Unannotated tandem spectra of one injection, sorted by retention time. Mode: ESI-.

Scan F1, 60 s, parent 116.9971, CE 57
99.008 10.82
73.029 100.00

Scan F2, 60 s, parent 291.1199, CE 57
247.109 89.70
117.018 100.00
116.995 74.74

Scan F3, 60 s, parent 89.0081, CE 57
87.008 94.15
71.013 100.00
53.599 68.75
52.655 83.50

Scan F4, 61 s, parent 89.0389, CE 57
66.629 100.00
56.594 97.35
51.098 90.40

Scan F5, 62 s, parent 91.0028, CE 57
66.203 100.00
58.609 97.11

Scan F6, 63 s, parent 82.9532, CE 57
82.953 100.00
66.958 14.10
52.041 0.96

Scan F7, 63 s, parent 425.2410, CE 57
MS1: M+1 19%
425.240 100.00
160.010 23.45
106.806 24.62
104.939 26.76
71.156 21.81
57.331 22.19

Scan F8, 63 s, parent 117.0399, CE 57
99.008 9.22
73.029 100.00

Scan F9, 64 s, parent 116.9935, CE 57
99.008 9.89
73.029 100.00

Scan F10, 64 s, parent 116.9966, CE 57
99.008 10.31
73.029 100.00

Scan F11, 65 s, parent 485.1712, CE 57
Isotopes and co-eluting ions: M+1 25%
308.133 84.42
259.075 100.00
206.756 93.21
164.347 76.56
151.429 86.67
110.503 80.86
106.733 85.25

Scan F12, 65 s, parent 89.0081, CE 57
87.008 86.08
79.184 80.18
77.825 100.00
76.686 84.63
71.013 99.31

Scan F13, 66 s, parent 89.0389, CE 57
85.421 53.55
80.300 55.68
71.013 100.00
70.425 49.03
63.039 53.59
56.304 56.81

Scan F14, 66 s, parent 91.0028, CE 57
88.665 100.00
61.306 82.18

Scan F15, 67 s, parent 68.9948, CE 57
68.995 100.00
51.585 4.44
50.707 5.00

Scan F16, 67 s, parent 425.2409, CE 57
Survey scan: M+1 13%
425.239 100.00
213.122 27.49
178.513 27.08
111.249 28.83
107.851 24.04

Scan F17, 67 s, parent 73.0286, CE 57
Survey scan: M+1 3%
73.029 100.00
69.083 1.95

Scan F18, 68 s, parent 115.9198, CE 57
115.920 100.00
99.925 75.88

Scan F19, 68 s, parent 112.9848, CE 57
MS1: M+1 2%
68.995 100.00

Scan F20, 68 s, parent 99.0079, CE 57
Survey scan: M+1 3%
99.008 100.00
55.018 26.51

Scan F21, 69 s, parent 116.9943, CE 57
99.008 9.09
73.029 100.00

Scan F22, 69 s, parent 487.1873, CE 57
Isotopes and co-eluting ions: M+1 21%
249.497 100.00
101.585 93.95
69.062 92.77

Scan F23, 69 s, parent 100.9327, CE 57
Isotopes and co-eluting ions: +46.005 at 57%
100.933 100.00
87.092 50.65
72.915 56.47

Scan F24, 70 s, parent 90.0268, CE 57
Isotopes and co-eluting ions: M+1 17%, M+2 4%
90.027 100.00
76.833 18.88
67.388 16.36
65.246 17.50
60.475 17.00
59.335 14.88
53.887 19.26

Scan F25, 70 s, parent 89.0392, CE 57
87.008 79.21
75.437 55.13
71.013 100.00
70.610 56.09
61.672 51.89

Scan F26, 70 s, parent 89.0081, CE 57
87.008 95.22
71.013 100.00

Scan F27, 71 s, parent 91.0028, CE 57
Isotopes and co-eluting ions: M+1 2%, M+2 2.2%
58.988 89.45
58.915 84.08
54.612 80.18
53.646 79.49
50.327 100.00

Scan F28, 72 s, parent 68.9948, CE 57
68.995 100.00
64.949 5.20
59.236 5.86
50.333 5.58

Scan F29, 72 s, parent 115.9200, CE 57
115.920 100.00
99.925 83.25
78.612 6.77
64.489 6.44
63.189 7.40
58.527 6.39
51.669 6.71

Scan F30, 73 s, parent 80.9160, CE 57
80.916 100.00

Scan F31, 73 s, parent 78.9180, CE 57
78.918 100.00
63.961 0.56
63.944 0.61

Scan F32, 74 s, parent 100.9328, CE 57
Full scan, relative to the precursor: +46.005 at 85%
100.933 100.00
94.103 48.10
51.956 43.33

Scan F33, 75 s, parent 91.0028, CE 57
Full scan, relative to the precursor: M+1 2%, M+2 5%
79.904 99.42
74.309 100.00
59.458 91.00

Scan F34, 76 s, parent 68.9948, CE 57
68.995 100.00
64.917 5.24

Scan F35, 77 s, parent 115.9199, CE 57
115.920 100.00
99.925 78.96
93.607 9.08
85.442 6.02
80.355 6.27
76.375 6.02
56.731 6.13
55.775 5.71

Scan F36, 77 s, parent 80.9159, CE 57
80.916 100.00

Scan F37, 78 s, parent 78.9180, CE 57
78.918 100.00

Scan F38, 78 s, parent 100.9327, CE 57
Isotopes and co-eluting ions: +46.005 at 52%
100.933 100.00
87.627 45.92
79.172 48.82
76.961 46.96
75.557 51.12

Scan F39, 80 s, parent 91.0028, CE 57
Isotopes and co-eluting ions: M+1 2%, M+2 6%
69.891 100.00

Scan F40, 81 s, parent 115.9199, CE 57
115.920 100.00
100.982 7.63
99.925 94.48
54.011 7.26

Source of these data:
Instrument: Thermo Q Exactive HF hybrid Orbitrap
Study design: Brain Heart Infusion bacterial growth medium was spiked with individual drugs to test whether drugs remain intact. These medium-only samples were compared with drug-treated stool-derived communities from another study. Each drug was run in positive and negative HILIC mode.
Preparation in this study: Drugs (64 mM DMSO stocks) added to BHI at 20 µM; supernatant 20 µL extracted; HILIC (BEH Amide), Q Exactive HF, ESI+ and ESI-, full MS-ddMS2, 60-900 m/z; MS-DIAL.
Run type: medium control
Treatment: Trihexyphenidylhydrochloride
Material: bacterial growth medium
Dose: 20 µM
Medium: Brain Heart Infusion
Data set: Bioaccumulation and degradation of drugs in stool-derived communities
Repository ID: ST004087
